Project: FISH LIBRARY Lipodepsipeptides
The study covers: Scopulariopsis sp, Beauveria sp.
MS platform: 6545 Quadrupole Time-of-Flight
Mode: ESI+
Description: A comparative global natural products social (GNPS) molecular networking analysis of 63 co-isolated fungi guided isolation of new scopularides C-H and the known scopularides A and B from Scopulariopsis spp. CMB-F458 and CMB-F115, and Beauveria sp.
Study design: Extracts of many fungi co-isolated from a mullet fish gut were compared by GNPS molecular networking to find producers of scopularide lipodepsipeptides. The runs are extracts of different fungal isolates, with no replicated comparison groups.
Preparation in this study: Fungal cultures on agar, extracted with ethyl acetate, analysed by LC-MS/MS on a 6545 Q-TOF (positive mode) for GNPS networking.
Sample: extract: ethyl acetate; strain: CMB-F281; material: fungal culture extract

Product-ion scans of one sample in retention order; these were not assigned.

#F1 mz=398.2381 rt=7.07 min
73.026 5
203.164 3
234.812 4
295.183 6
398.240 100

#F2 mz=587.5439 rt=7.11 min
57.068 5
129.986 5
140.065 5
299.159 2
371.243 3
384.355 3
416.135 1
449.317 1
587.545 100

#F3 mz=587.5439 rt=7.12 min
88.046 4
107.965 5
151.966 5
307.291 6
485.333 3
501.114 5
547.457 8
552.504 2
585.978 3
587.547 100

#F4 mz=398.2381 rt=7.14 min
73.025 6
85.995 15
90.974 5
98.069 6
134.092 10
380.344 9
398.236 100

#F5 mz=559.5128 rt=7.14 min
57.068 17
139.072 6
385.154 2
421.361 3
434.361 11
515.317 15
516.321 5
527.043 2
544.484 5
559.516 100

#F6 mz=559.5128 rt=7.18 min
167.062 4
411.261 4
415.235 5
457.295 4
458.207 4
469.305 5
515.312 12
517.326 6
536.350 4
559.517 100

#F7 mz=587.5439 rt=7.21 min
67.015 15
162.998 7
294.230 7
532.479 3
542.483 3
546.411 4
565.381 4
570.513 4
573.334 2
587.548 100

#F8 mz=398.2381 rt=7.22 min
90.978 16
135.079 6
244.203 6
398.242 100

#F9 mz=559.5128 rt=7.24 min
97.099 15
117.089 7
215.160 11
281.295 6
514.339 4
515.309 18
515.339 19
542.460 6
544.484 5
559.515 100

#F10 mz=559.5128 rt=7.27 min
52.998 6
183.059 5
191.102 7
308.240 9
399.233 4
469.294 6
515.315 13
516.321 8
544.470 7
559.510 100

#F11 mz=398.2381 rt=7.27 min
67.013 11
183.061 3
327.302 5
398.239 100

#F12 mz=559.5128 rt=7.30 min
167.066 15
171.104 7
205.929 7
282.281 18
457.279 4
515.324 24
516.312 12
516.328 18
517.327 7
559.516 100

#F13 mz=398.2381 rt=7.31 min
90.977 9
121.025 8
129.991 13
186.124 15
203.182 5
270.214 9
398.241 100

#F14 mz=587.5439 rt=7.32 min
214.254 2
233.035 7
254.181 12
453.551 12
475.412 2
536.600 4
572.494 6
587.547 100

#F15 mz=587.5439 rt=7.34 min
89.058 7
90.973 6
151.146 6
249.980 7
261.219 8
293.032 12
500.415 6
541.582 6
573.104 7
587.548 100

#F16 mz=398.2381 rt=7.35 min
59.071 4
91.054 7
162.128 4
176.146 4
195.102 1
213.161 2
353.219 4
353.238 3
355.208 4
398.241 100

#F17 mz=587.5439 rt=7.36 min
87.048 4
97.047 2
175.022 8
280.287 3
302.963 2
543.281 7
570.580 6
572.732 1
587.548 100

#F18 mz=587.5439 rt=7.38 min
64.975 3
71.085 4
95.083 3
246.950 3
255.197 8
261.213 7
281.287 11
310.301 5
572.513 4
587.552 100

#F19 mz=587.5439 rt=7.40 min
81.031 4
200.141 5
280.205 3
475.255 5
497.110 2
542.427 2
565.376 4
570.493 6
587.544 100

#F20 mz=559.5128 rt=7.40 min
68.995 6
168.074 13
229.095 7
256.126 7
282.274 7
507.843 8
515.318 11
515.340 7
536.355 10
559.516 100

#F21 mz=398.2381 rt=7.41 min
311.174 8
322.304 6
370.357 8
382.197 10
396.088 3
398.242 100

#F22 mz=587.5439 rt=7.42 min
210.127 1
282.275 2
282.755 1
448.262 7
462.429 3
550.518 10
550.541 5
587.544 100

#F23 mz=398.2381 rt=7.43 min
85.997 6
216.067 6
253.144 2
265.178 12
299.258 8
312.258 5
340.156 5
342.353 10
395.964 6
398.242 100

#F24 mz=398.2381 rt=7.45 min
73.026 7
276.278 2
295.185 7
382.205 11
398.243 100

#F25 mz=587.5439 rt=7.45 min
64.979 5
80.029 2
182.097 4
228.977 2
370.233 6
469.200 2
565.878 4
572.523 3
573.205 2
587.546 100

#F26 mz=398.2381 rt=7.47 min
155.080 17
202.155 4
283.265 3
295.186 4
300.266 7
398.240 100

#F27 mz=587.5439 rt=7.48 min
95.087 10
107.967 16
121.065 4
394.723 2
434.360 2
544.347 5
565.384 1
576.090 5
587.547 100

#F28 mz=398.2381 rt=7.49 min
85.995 12
90.974 9
91.052 7
167.867 5
288.237 9
311.179 5
313.175 5
368.341 2
382.202 3
398.238 100

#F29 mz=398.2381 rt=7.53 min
90.977 11
127.052 3
340.213 12
398.238 100

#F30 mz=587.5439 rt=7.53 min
107.964 7
149.130 9
284.201 2
297.242 6
309.328 8
392.325 8
536.348 1
543.313 5
565.882 7
587.545 100

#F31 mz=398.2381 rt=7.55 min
73.028 13
278.800 3
295.183 12
314.180 5
382.208 1
385.216 6
398.238 100

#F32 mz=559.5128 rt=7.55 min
99.045 5
141.043 10
163.008 5
167.062 9
183.177 7
355.229 7
396.144 9
457.268 14
515.313 29
559.518 100

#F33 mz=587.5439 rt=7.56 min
111.077 12
175.136 2
259.222 6
282.269 4
368.323 4
545.390 3
565.870 9
565.926 2
572.574 22
587.549 100

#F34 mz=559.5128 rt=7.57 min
57.032 7
135.004 6
167.064 12
175.145 4
232.132 9
270.964 4
476.475 5
515.309 22
516.315 13
559.515 100

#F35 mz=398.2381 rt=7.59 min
57.032 16
118.077 4
383.108 7
398.242 100

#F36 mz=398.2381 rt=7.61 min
73.027 19
186.123 12
384.902 2
398.239 100

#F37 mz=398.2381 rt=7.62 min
86.000 6
133.107 1
179.102 3
228.168 4
313.178 11
383.210 2
398.242 100

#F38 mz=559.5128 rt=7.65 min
283.224 11
335.303 8
401.240 5
415.247 4
421.328 3
458.273 4
514.388 6
515.321 25
516.311 3
559.515 100

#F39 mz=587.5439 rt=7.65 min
87.041 3
292.185 2
392.328 1
541.333 4
543.340 5
543.507 1
557.489 4
584.193 5
587.546 100

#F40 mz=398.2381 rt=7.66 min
143.071 9
247.096 1
253.138 4
265.081 11
353.230 4
382.212 4
382.410 4
383.208 2
398.240 100

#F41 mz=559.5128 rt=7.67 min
110.037 7
110.056 8
134.092 7
147.992 10
222.122 6
457.266 28
503.311 8
515.322 16
525.093 7
559.513 100

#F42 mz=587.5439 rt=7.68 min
87.041 7
121.060 7
127.086 11
283.274 5
341.974 4
463.170 8
545.369 3
574.528 4
584.402 3
587.541 100

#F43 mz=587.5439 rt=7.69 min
81.986 1
282.276 2
443.333 5
452.143 1
498.499 8
543.338 4
551.223 2
566.882 13
587.546 100

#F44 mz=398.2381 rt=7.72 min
73.026 15
85.995 3
101.056 10
123.081 7
213.995 1
228.183 9
252.157 15
311.185 5
382.216 3
398.241 100

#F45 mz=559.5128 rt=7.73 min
71.082 11
140.044 6
159.119 5
188.031 7
281.294 5
470.315 7
513.347 6
515.270 5
515.312 15
559.515 100

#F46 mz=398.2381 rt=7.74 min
73.029 61
284.103 9
315.157 66
382.209 100

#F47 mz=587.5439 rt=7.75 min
88.047 4
98.108 6
121.103 6
151.157 3
491.385 4
536.863 4
545.395 2
561.231 3
565.870 3
587.547 100

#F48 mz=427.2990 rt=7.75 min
57.069 59
84.085 22
90.976 100
148.116 27
304.133 88
304.198 5
370.344 10

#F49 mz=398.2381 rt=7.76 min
163.064 4
232.103 3
311.179 3
354.226 11
398.240 100

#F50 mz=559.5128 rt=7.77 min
67.015 7
83.083 3
124.082 12
313.197 5
399.226 7
458.279 5
459.430 3
515.313 35
516.404 3
559.514 100

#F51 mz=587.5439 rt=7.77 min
81.028 4
84.091 7
90.974 5
239.080 2
282.280 6
353.387 2
544.199 2
545.268 1
569.526 8
587.546 100

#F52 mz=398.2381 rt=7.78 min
84.089 2
124.879 5
296.190 10
314.187 7
398.242 100

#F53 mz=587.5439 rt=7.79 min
89.063 3
199.988 5
200.140 6
227.164 7
228.137 4
335.011 1
347.137 4
356.840 6
392.055 6
587.545 100

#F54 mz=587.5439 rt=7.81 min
59.047 8
85.997 3
155.088 5
172.113 4
293.112 4
389.149 4
460.149 3
526.154 4
565.374 7
587.546 100

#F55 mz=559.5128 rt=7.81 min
83.083 6
109.023 9
125.019 6
139.148 6
198.120 7
332.244 6
458.274 10
492.417 7
515.310 13
559.515 100

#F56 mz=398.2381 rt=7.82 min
93.029 4
181.091 10
296.193 2
355.236 4
369.206 7
383.204 4
398.237 100

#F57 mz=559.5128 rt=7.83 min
137.127 7
179.026 4
263.227 4
399.239 5
429.278 3
433.244 7
457.281 5
515.311 21
515.363 4
559.517 100

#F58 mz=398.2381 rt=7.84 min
91.054 4
186.016 3
257.210 6
313.177 15
398.241 100

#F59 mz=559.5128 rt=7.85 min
57.031 8
85.999 18
129.989 7
197.970 5
226.119 8
458.267 6
513.361 8
515.323 29
519.531 7
559.513 100

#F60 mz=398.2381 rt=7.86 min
57.035 8
167.111 11
185.132 10
295.184 10
398.243 100
